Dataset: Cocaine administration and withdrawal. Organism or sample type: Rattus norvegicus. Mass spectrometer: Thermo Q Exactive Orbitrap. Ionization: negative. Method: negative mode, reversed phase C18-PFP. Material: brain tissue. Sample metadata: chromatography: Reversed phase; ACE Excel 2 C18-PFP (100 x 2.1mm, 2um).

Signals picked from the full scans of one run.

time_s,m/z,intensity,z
314,573.5,8.4e3,-
314,854.8,8.0e3,-
314,964.2,7.8e3,-
314,165.2,7.8e3,-
314,651.0,7.6e3,-
315,259.1,4.2e4,-
315,569.2,3.4e4,1
315,568.5,2.9e4,-
315,997.6,2.7e4,-
315,387.2,2.6e4,-
315,428.9,2.6e4,-
315,753.3,2.4e4,-
315,455.4,2.3e4,-
315,435.6,2.3e4,-
315,838.7,1.7e4,-
315,89.0,1.7e4,-
315,608.3,1.5e4,-
315,377.2,1.5e4,-
315,622.4,1.4e4,-
315,315.2,1.4e4,-
315,792.3,1.1e4,-
315,181.2,1.0e4,-
315,837.2,9.3e3,-
315,324.2,8.2e3,-
315,390.1,8.2e3,-
315,885.1,7.8e3,-
315,131.0,6.6e3,-
315,754.6,5.9e3,-
315,293.4,3.1e4,-
315,698.5,2.9e4,-
315,835.6,1.4e4,-
315,812.9,1.2e4,-
315,443.2,9.5e3,-
315,316.2,8.7e3,-
315,954.5,6.0e3,-
316,833.9,4.0e4,-
316,910.5,1.8e4,-
316,909.4,1.8e4,-
316,423.3,1.6e4,-
316,384.3,1.5e4,-
316,328.2,1.0e4,-
316,157.2,9.9e3,-
316,410.4,9.4e3,-
316,317.1,7.7e3,-
316,944.4,6.9e3,-
316,958.4,5.9e3,-
316,205.2,5.3e3,-
316,359.2,3.8e4,-
316,550.9,3.8e4,1
316,814.1,2.1e4,-
316,634.3,1.8e4,-
316,372.9,1.8e4,-
316,795.2,1.5e4,-
316,412.3,1.3e4,-
316,796.2,1.2e4,-
316,323.3,1.2e4,-
316,318.4,1.0e4,-
316,926.1,1.0e4,-
316,804.4,9.5e3,-
316,95.0,8.6e3,-
316,280.2,8.1e3,-
316,520.5,7.4e3,-
316,437.5,6.0e3,-
316,882.2,4.0e4,-
316,383.1,2.8e4,-
316,752.6,2.5e4,-
316,834.3,2.5e4,-
316,309.3,2.4e4,-
316,682.4,2.2e4,-
316,526.3,2.1e4,-
316,842.2,2.1e4,-
316,819.4,2.0e4,-
316,415.2,1.6e4,-
316,759.2,1.4e4,-
316,952.6,1.4e4,-
316,874.0,1.4e4,-
316,880.9,1.3e4,-
316,459.3,1.3e4,-
316,659.1,1.2e4,-
316,374.2,9.9e3,-
316,366.4,9.7e3,-
316,689.7,9.1e3,-
316,712.6,9.1e3,-
316,717.3,8.4e3,-
316,855.5,7.7e3,-
316,408.2,7.5e3,-
316,889.3,6.9e3,-
317,269.3,3.2e4,1
317,635.3,2.1e4,-
317,307.2,1.9e4,-
317,909.8,1.8e4,-
317,489.7,1.6e4,-
317,515.0,1.2e4,-
317,449.3,1.2e4,-
317,675.6,9.9e3,-
317,610.5,9.8e3,-
317,597.7,9.7e3,-
317,670.4,8.7e3,-
317,350.6,6.8e3,-
317,346.4,3.9e4,-
317,171.2,1.5e4,-
317,363.3,1.3e4,-
317,421.4,4.1e4,1
317,828.3,3.8e4,1
317,470.2,3.4e4,-
317,809.9,2.3e4,-
317,630.8,1.7e4,-
317,720.9,1.6e4,-
317,393.2,1.6e4,-
317,880.2,1.4e4,-
317,560.4,1.2e4,-
317,691.2,9.5e3,-
317,816.2,8.3e3,-
317,183.0,7.8e3,-
318,483.1,4.2e4,-
318,450.4,3.7e4,-
318,829.6,3.0e4,-
318,347.1,3.0e4,-
318,340.2,2.8e4,-
318,372.4,1.6e4,-
318,708.9,1.2e4,-
318,221.3,1.5e4,-
318,714.5,1.5e4,-
318,943.3,1.4e4,-
318,913.7,9.4e3,-
319,540.6,1.9e4,-
319,566.7,3.6e4,-
319,747.1,2.0e4,-
320,698.6,2.4e4,-
320,647.7,2.0e4,-
320,543.0,2.0e4,-
320,700.0,1.6e4,-
320,894.1,3.6e4,-
320,758.3,3.4e4,-
320,386.4,3.3e4,-
320,804.1,2.6e4,-
320,627.3,2.3e4,-
320,789.7,3.0e4,-
320,336.9,2.5e4,-
321,89.0,1.8e4,-
322,489.2,1.3e4,-
322,882.1,3.6e4,-
322,652.2,3.3e4,-
322,460.3,3.4e4,-
322,92.9,2.3e4,-
323,752.7,3.4e4,-
323,348.2,2.6e4,-
323,387.2,3.0e4,-
324,625.2,4.5e4,-
324,683.4,2.0e4,-
324,375.2,3.8e4,-
324,459.5,3.7e4,-
325,347.1,1.8e4,-
325,851.0,4.1e4,-
326,448.5,3.8e4,-
326,368.8,3.5e4,-
326,447.3,3.2e4,-
326,759.7,3.1e4,-
327,372.9,3.6e4,-
328,837.8,2.8e4,-
328,365.3,4.1e4,-
328,870.0,3.6e4,-
329,674.7,3.1e4,-
329,673.4,2.7e4,-
329,261.3,9.4e3,-
329,818.3,4.1e4,-
329,229.2,3.8e4,-
329,227.3,3.2e4,-
329,427.2,2.8e4,-
329,247.2,2.5e4,-
329,814.3,2.4e4,-
329,592.6,1.9e4,-
329,778.0,1.8e4,-
329,918.6,1.3e4,-
329,85.0,1.3e4,-
329,185.1,1.2e4,-
329,822.9,1.0e4,-
330,299.3,3.6e4,-
330,697.6,1.9e4,-
330,417.3,1.6e4,-
330,223.1,1.0e4,-
330,898.1,7.1e3,-
330,590.0,3.5e4,-
330,951.2,2.2e4,-
330,699.5,1.7e4,-
330,639.2,1.7e4,-
330,703.6,1.6e4,-
330,95.0,1.6e4,-
330,895.3,1.6e4,-
330,213.1,1.5e4,-
330,893.0,1.4e4,-
330,821.6,1.3e4,-
330,360.3,1.2e4,-
330,583.8,9.2e3,-
330,879.9,9.1e3,-
330,902.0,2.6e4,-
330,790.6,2.1e4,-
330,460.4,1.8e4,-
330,221.2,1.8e4,-
330,487.3,1.6e4,-
